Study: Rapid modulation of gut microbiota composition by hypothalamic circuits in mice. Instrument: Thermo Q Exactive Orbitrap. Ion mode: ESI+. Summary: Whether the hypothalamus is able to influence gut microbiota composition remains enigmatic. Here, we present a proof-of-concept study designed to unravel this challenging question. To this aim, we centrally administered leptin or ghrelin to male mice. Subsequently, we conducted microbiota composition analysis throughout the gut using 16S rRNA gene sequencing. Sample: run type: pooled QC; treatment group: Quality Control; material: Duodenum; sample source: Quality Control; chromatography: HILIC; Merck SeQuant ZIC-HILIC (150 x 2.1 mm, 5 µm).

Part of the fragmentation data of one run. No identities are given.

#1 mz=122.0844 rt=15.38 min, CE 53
peak,peak_mz,norm. int. [%]
1,75.076,100
2,79.055,4
3,87.028,3
4,96.044,3
5,105.070,20
6,122.085,15

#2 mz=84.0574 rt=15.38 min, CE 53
peak,peak_mz,norm. int. [%]
1,56.050,83
2,69.954,74
3,70.032,73
4,84.056,100

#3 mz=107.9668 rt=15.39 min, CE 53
peak,peak_mz,norm. int. [%]
1,51.916,52
2,63.000,100

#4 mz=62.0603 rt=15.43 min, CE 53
peak,peak_mz,norm. int. [%]
1,61.198,11
2,62.060,100

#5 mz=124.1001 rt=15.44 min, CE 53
peak,peak_mz,norm. int. [%]
1,52.965,12
2,53.014,11
3,59.068,31
4,61.065,16
5,77.091,100
6,92.001,16
7,104.090,17

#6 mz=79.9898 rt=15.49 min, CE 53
peak,peak_mz,norm. int. [%]
1,52.082,78
2,60.796,90
3,73.258,100
4,76.477,93

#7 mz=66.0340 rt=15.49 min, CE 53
peak,peak_mz,norm. int. [%]
1,51.092,3
2,51.753,3
3,53.003,5
4,61.530,3
5,66.034,100

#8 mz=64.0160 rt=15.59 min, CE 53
peak,peak_mz,norm. int. [%]
1,50.767,66
2,57.903,72
3,58.536,72
4,64.018,100

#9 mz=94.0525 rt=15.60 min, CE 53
peak,peak_mz,norm. int. [%]
1,52.019,93
2,67.042,100
3,94.053,83

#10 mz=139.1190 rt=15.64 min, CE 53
peak,peak_mz,norm. int. [%]
1,51.497,8
2,58.219,8
3,59.396,7
4,63.958,8
5,68.777,8
6,79.866,8
7,92.110,100
8,98.232,8
9,103.335,9

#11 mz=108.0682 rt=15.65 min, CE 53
peak,peak_mz,norm. int. [%]
1,57.034,69
2,63.000,100
3,79.972,74

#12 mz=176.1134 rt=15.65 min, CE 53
peak,peak_mz,norm. int. [%]
1,92.004,14
2,98.077,9
3,100.087,10
4,101.070,9
5,103.128,9
6,105.039,9
7,111.081,39
8,129.105,100

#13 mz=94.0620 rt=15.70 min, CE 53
peak,peak_mz,norm. int. [%]
1,52.019,100
2,53.444,57
3,66.697,55

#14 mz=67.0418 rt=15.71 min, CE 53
peak,peak_mz,norm. int. [%]
1,59.986,100

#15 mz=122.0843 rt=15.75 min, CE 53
peak,peak_mz,norm. int. [%]
1,75.076,100
2,79.054,4
3,95.049,4
4,105.070,18
5,112.904,4
6,122.085,18

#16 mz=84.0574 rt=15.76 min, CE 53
peak,peak_mz,norm. int. [%]
1,51.986,63
2,56.050,100
3,77.949,83

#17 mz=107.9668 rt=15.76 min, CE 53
peak,peak_mz,norm. int. [%]
1,52.082,44
2,57.988,42
3,63.000,100
4,73.049,46
5,102.135,54

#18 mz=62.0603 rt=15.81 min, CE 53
peak,peak_mz,norm. int. [%]
1,62.060,100

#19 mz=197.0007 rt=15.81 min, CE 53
peak,peak_mz,norm. int. [%]
1,54.016,35
2,55.982,38
3,60.057,100
4,63.018,80
5,72.938,44
6,92.001,47
7,107.082,41
8,109.064,64
9,137.969,43
10,142.068,48
11,150.970,50
12,155.975,75
13,156.073,47

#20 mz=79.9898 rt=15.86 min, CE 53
peak,peak_mz,norm. int. [%]
1,54.346,100
2,56.023,91
3,57.223,86

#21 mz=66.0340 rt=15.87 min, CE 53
peak,peak_mz,norm. int. [%]
1,50.588,3
2,56.243,3
3,66.034,100

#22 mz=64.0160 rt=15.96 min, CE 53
peak,peak_mz,norm. int. [%]
1,53.683,36
2,56.390,35
3,60.270,30
4,61.813,36
5,64.018,100

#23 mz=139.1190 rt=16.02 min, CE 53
peak,peak_mz,norm. int. [%]
1,55.053,11
2,62.895,11
3,74.086,18
4,92.110,100
5,93.045,14
6,106.893,12
7,121.040,20

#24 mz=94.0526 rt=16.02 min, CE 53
peak,peak_mz,norm. int. [%]
1,66.486,68
2,80.136,72
3,94.052,100

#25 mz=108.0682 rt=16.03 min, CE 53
peak,peak_mz,norm. int. [%]
1,63.000,100
2,92.005,70

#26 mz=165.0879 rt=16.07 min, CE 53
peak,peak_mz,norm. int. [%]
1,58.041,1
2,59.049,1
3,59.068,1
4,60.057,13
5,73.060,3
6,77.092,4
7,87.052,7
8,88.060,13
9,89.068,34
10,100.056,21
11,102.071,10
12,118.079,100
13,165.089,18

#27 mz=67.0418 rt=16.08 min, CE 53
peak,peak_mz,norm. int. [%]
1,52.607,87
2,58.778,100

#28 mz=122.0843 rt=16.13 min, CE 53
peak,peak_mz,norm. int. [%]
1,75.076,100
2,78.905,3
3,79.054,3
4,85.035,3
5,92.003,3
6,105.070,21
7,122.085,12

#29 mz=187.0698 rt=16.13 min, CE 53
peak,peak_mz,norm. int. [%]
1,70.065,59
2,92.004,27
3,132.170,26
4,149.873,27
5,187.071,100

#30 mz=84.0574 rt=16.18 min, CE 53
peak,peak_mz,norm. int. [%]
1,56.050,100
2,61.955,44

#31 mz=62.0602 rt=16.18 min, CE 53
peak,peak_mz,norm. int. [%]
1,50.392,8
2,51.414,8
3,52.507,8
4,52.794,8
5,54.063,8
6,55.397,9
7,56.289,9
8,56.747,8
9,57.391,8
10,57.416,8
11,58.638,8
12,59.706,10
13,60.529,9
14,62.060,100

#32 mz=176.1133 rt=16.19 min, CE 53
peak,peak_mz,norm. int. [%]
1,111.066,13
2,111.082,38
3,129.105,100
4,138.911,12

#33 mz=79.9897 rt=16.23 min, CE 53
peak,peak_mz,norm. int. [%]
1,59.797,99
2,60.291,100
3,71.306,93

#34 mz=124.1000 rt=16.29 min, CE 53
peak,peak_mz,norm. int. [%]
1,59.068,15
2,77.091,100
3,92.003,20
4,95.060,50

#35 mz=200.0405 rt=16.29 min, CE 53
peak,peak_mz,norm. int. [%]
1,53.979,19
2,92.002,100
3,105.097,29
4,200.041,87

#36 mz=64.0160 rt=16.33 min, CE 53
peak,peak_mz,norm. int. [%]
1,51.438,34
2,52.697,29
3,57.242,33
4,64.019,100

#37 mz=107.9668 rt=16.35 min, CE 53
peak,peak_mz,norm. int. [%]
1,55.658,69
2,63.000,100
3,76.202,83

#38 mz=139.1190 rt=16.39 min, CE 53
peak,peak_mz,norm. int. [%]
1,69.125,9
2,72.154,8
3,73.676,8
4,73.851,8
5,80.681,8
6,80.810,7
7,92.110,100
8,107.089,9
9,125.769,10
10,139.122,10

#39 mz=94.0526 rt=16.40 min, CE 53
peak,peak_mz,norm. int. [%]
1,52.019,77
2,92.002,100

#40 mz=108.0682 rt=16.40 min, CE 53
peak,peak_mz,norm. int. [%]
1,63.000,100
2,105.116,55

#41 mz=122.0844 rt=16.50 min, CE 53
peak,peak_mz,norm. int. [%]
1,75.076,100
2,79.054,1
3,95.049,1
4,105.070,5
5,122.085,14

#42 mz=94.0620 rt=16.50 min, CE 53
peak,peak_mz,norm. int. [%]
1,55.822,66
2,60.404,58
3,61.316,61
4,67.647,61
5,76.776,66
6,79.813,63
7,87.353,71
8,94.065,100

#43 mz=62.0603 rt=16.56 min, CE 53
peak,peak_mz,norm. int. [%]
1,52.802,12
2,55.438,13
3,55.490,10
4,60.036,11
5,60.044,11
6,62.060,100

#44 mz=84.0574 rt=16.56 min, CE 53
peak,peak_mz,norm. int. [%]
1,56.050,100
2,78.082,70
3,84.056,94

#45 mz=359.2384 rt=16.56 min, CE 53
peak,peak_mz,norm. int. [%]
1,60.056,20
2,64.050,18
3,70.065,100
4,75.076,98
5,92.001,24
6,122.084,13
7,124.910,8
8,175.119,55
9,185.128,62

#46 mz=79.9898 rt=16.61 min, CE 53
peak,peak_mz,norm. int. [%]
1,56.449,95
2,58.219,100

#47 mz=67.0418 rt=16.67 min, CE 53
peak,peak_mz,norm. int. [%]
1,53.785,100

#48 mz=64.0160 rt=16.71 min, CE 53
peak,peak_mz,norm. int. [%]
1,50.411,40
2,53.588,43
3,64.018,100

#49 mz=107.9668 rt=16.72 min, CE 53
peak,peak_mz,norm. int. [%]
1,52.653,52
2,52.766,57
3,55.744,52
4,59.764,50
5,63.000,100
6,82.270,54
7,87.141,67
8,92.457,55
9,100.620,55

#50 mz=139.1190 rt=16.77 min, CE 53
peak,peak_mz,norm. int. [%]
1,63.486,13
2,66.573,12
3,80.317,13
4,92.110,100
5,114.428,13
6,120.172,11
7,121.040,21

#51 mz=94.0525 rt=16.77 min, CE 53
peak,peak_mz,norm. int. [%]
1,52.019,100
2,53.859,56
3,56.092,62
4,61.162,55
5,85.060,67
6,92.005,80

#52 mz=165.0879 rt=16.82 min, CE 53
peak,peak_mz,norm. int. [%]
1,59.068,5
2,59.959,4
3,60.057,16
4,77.091,19
5,88.060,10
6,89.068,26
7,92.002,6
8,100.056,22
9,102.071,10
10,118.079,100
11,142.146,5
12,165.089,11

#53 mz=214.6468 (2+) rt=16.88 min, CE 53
peak,peak_mz,norm. int. [%]
1,56.050,18
2,58.065,27
3,59.073,22
4,67.054,26
5,70.065,95
6,84.081,99
7,86.096,22
8,92.078,23
9,96.081,23
10,132.931,18
11,181.819,18
12,191.644,21
13,214.647,100
14,357.250,31

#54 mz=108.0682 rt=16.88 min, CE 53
peak,peak_mz,norm. int. [%]
1,63.000,100
2,92.003,85

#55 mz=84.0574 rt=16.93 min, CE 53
peak,peak_mz,norm. int. [%]
1,56.050,100
2,69.100,17
3,84.056,30

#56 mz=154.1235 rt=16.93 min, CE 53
peak,peak_mz,norm. int. [%]
1,59.053,4
2,60.057,9
3,89.091,100
4,89.098,14
5,90.095,38
6,92.000,5
7,92.006,6
8,97.034,4
9,123.022,4
10,136.100,22
11,137.046,14

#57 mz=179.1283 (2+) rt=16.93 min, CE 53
peak,peak_mz,norm. int. [%]
1,67.054,21
2,70.065,77
3,72.938,18
4,84.081,100
5,92.110,28
6,96.081,30
7,113.964,26
8,121.065,30
9,136.022,21
10,147.613,22
11,148.115,21
12,179.129,23
13,228.171,31
14,263.666,19

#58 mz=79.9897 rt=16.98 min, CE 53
peak,peak_mz,norm. int. [%]
1,53.718,72
2,65.114,83
3,75.418,100

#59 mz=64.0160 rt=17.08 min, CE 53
peak,peak_mz,norm. int. [%]
1,59.717,57
2,60.339,51
3,64.018,100

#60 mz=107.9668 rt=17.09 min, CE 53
peak,peak_mz,norm. int. [%]
1,51.657,77
2,55.989,75
3,56.480,72
4,56.796,100
5,67.210,84
6,75.740,77
7,85.803,94
8,100.211,88
9,103.470,90

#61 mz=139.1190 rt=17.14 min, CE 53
peak,peak_mz,norm. int. [%]
1,76.073,9
2,77.913,9
3,92.110,100
4,121.040,15

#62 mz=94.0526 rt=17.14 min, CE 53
peak,peak_mz,norm. int. [%]
1,52.019,92
2,57.804,78
3,64.735,100
4,65.987,88
5,66.394,86
6,71.138,81
7,78.859,91

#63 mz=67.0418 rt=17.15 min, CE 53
peak,peak_mz,norm. int. [%]
1,54.005,100

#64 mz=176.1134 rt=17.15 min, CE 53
peak,peak_mz,norm. int. [%]
1,91.020,10
2,111.081,42
3,116.071,10
4,129.105,100
5,162.976,11

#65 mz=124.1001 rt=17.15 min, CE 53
peak,peak_mz,norm. int. [%]
1,59.068,29
2,77.091,100
3,92.004,13

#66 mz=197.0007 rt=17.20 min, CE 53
peak,peak_mz,norm. int. [%]
1,60.057,81
2,62.047,46
3,63.018,57
4,70.958,48
5,72.937,100
6,92.000,72
7,92.005,76
8,110.072,64
9,155.974,78
10,156.073,48

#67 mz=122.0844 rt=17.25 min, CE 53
peak,peak_mz,norm. int. [%]
1,75.076,100
2,75.902,3
3,79.054,3
4,92.005,3
5,95.049,3
6,105.070,19
7,106.064,3
8,122.085,18

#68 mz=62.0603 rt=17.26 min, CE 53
peak,peak_mz,norm. int. [%]
1,50.411,13
2,62.060,100

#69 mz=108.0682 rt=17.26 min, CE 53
peak,peak_mz,norm. int. [%]
1,63.000,90
2,76.309,82
3,92.002,100

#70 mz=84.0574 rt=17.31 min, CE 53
peak,peak_mz,norm. int. [%]
1,56.050,100
2,56.052,18
3,56.951,15
4,58.967,15

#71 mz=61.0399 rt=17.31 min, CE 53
peak,peak_mz,norm. int. [%]
1,51.822,11
2,55.929,11
3,58.550,11
4,61.040,100

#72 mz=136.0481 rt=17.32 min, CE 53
peak,peak_mz,norm. int. [%]
1,67.029,17
2,92.024,26
3,119.035,100

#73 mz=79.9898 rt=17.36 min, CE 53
peak,peak_mz,norm. int. [%]
1,58.509,100
2,59.116,75
3,71.247,94

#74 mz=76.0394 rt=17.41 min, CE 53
peak,peak_mz,norm. int. [%]
1,58.065,100
2,76.039,13

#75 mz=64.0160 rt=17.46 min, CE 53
peak,peak_mz,norm. int. [%]
1,53.685,50
2,64.019,100

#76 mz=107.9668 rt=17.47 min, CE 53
peak,peak_mz,norm. int. [%]
1,53.993,27
2,63.000,100
3,81.057,32

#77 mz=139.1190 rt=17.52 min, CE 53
peak,peak_mz,norm. int. [%]
1,71.040,5
2,74.087,6
3,83.031,7
4,92.110,100

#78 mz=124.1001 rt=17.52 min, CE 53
peak,peak_mz,norm. int. [%]
1,59.068,50
2,59.070,7
3,61.064,9
4,77.091,100
5,92.003,13
6,92.971,9
7,97.100,9

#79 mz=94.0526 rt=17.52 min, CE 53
peak,peak_mz,norm. int. [%]
1,52.019,100
2,57.406,75
3,64.087,76
4,67.258,82
5,67.737,73
6,80.195,86

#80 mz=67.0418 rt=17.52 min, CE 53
peak,peak_mz,norm. int. [%]
1,66.034,58
2,67.029,100
3,67.038,14

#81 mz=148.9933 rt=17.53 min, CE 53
peak,peak_mz,norm. int. [%]
1,50.527,79
2,51.592,68
3,53.850,78
4,60.173,89
5,68.577,89
6,83.847,100
7,92.006,91

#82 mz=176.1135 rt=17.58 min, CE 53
peak,peak_mz,norm. int. [%]
1,50.905,7
2,73.949,8
3,92.005,13
4,101.070,9
5,111.081,38
6,129.104,100

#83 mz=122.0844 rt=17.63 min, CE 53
peak,peak_mz,norm. int. [%]
1,75.076,100
2,79.054,3
3,105.070,15
4,122.085,17

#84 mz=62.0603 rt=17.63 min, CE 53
peak,peak_mz,norm. int. [%]
1,61.350,11
2,62.060,100

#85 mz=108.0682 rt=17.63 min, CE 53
peak,peak_mz,norm. int. [%]
1,54.497,50
2,75.701,53
3,92.002,100
4,94.661,63

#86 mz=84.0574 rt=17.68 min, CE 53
peak,peak_mz,norm. int. [%]
1,56.050,100
2,66.910,34

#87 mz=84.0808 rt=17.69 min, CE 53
peak,peak_mz,norm. int. [%]
1,56.050,21
2,84.081,100

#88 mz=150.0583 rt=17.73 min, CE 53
peak,peak_mz,norm. int. [%]
1,56.050,98
2,61.011,100
3,61.998,13
4,103.056,12
5,104.053,64
6,133.032,42

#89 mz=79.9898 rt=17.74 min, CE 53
peak,peak_mz,norm. int. [%]
1,53.022,100
2,55.148,86
3,59.840,84
4,74.483,85

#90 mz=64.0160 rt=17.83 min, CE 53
peak,peak_mz,norm. int. [%]
1,58.804,28
2,64.018,100

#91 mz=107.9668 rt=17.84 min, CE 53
peak,peak_mz,norm. int. [%]
1,56.469,40
2,57.582,55
3,63.000,100
4,63.258,47
5,65.343,55
6,68.409,57
7,79.814,51
8,85.145,53
9,92.004,77
10,99.793,53
11,103.715,55
